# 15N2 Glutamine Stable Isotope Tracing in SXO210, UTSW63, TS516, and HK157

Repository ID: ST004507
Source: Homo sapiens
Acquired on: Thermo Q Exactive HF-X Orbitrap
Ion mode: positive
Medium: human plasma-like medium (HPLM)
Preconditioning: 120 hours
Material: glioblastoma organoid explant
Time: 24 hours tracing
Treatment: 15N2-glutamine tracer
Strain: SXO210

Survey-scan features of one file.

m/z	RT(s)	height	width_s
225.207	619	7.9e4	12
98.060	622	3.5e4	12
122.056	623	6.3e4	19
246.206	625	4.4e4	16
138.074	625	3.9e4	37
225.207	626	8.6e4	29
118.065	626	4.1e4	8
124.087	628	3.3e5	6
254.160	628	5.1e4	29
188.127	630	4.3e4	26
124.087	632	4.0e5	5
389.229	632	3.2e4	21
212.152	633	4.0e4	28
151.096	633	3.9e4	17
212.103	633	3.9e4	17
194.102	634	7.6e4	13
212.089	634	5.2e4	20
199.998	634	4.1e4	39
164.920	635	1.7e5	12
196.868	635	1.0e5	14
224.062	635	4.7e4	26
203.150	635	4.4e4	23
122.096	635	3.6e4	34
262.887	636	1.7e5	7
132.065	636	1.2e5	7
180.086	636	7.3e4	12
183.964	636	6.5e4	7
118.064	636	3.8e4	9
85.076	636	3.5e4	42
142.938	637	3.7e5	7
263.086	637	2.9e5	7
158.912	637	2.6e5	9
180.894	637	1.9e5	13
160.060	637	1.8e5	6
278.860	637	1.5e5	7
174.886	637	8.5e4	8
130.049	637	7.0e4	8
235.091	637	6.2e4	6
398.810	637	5.7e4	7
284.869	637	5.1e4	6
414.783	637	3.4e4	7
368.902	637	3.4e4	10
331.053	639	1.6e5	9
294.834	639	7.0e4	8
465.146	639	5.1e4	9
285.068	639	3.5e4	14
316.082	640	2.4e5	9
308.090	640	6.6e4	13
300.842	640	4.1e4	8
238.128	640	3.7e4	36
170.117	640	3.4e4	55
114.091	641	5.6e5	10
76.039	641	3.1e5	23
177.086	641	5.3e4	15
156.076	642	5.2e5	13
146.980	642	4.3e5	51
124.087	642	4.2e5	20
181.028	642	3.9e5	25
212.100	642	1.0e5	48
125.107	642	6.8e4	5
228.089	642	4.2e4	12
74.061	644	5.0e4	15
156.980	646	3.7e4	40
158.081	646	3.3e4	12
154.044	647	4.1e4	14
118.065	649	3.8e4	15
398.849	650	3.5e4	32
128.953	651	2.9e5	32
226.971	651	1.2e5	34
166.097	651	9.1e4	44
222.000	651	6.3e4	28
212.152	651	4.1e4	23
118.110	651	3.8e4	55
98.071	653	1.0e5	9
104.992	653	6.0e4	34
142.948	653	5.5e4	25
304.898	653	4.3e4	25
171.112	654	6.5e5	7
80.948	654	4.8e5	5
114.066	654	4.3e5	5
104.107	654	3.8e5	5
96.922	654	2.6e5	5
210.997	654	2.2e5	36
132.076	654	2.1e5	6
102.034	654	1.2e5	5
112.895	654	1.1e5	5
546.398	654	9.5e4	27
162.112	654	9.4e4	6
98.919	654	8.4e4	7
349.017	654	7.6e4	11
204.994	654	6.5e4	9
248.953	654	5.9e4	36
111.039	654	4.6e4	8
126.066	654	3.6e4	25
415.210	654	3.5e4	9
212.037	655	5.1e4	15
212.088	656	5.6e4	6
180.903	656	3.2e4	27
114.091	657	5.4e5	33
156.076	657	4.1e5	11
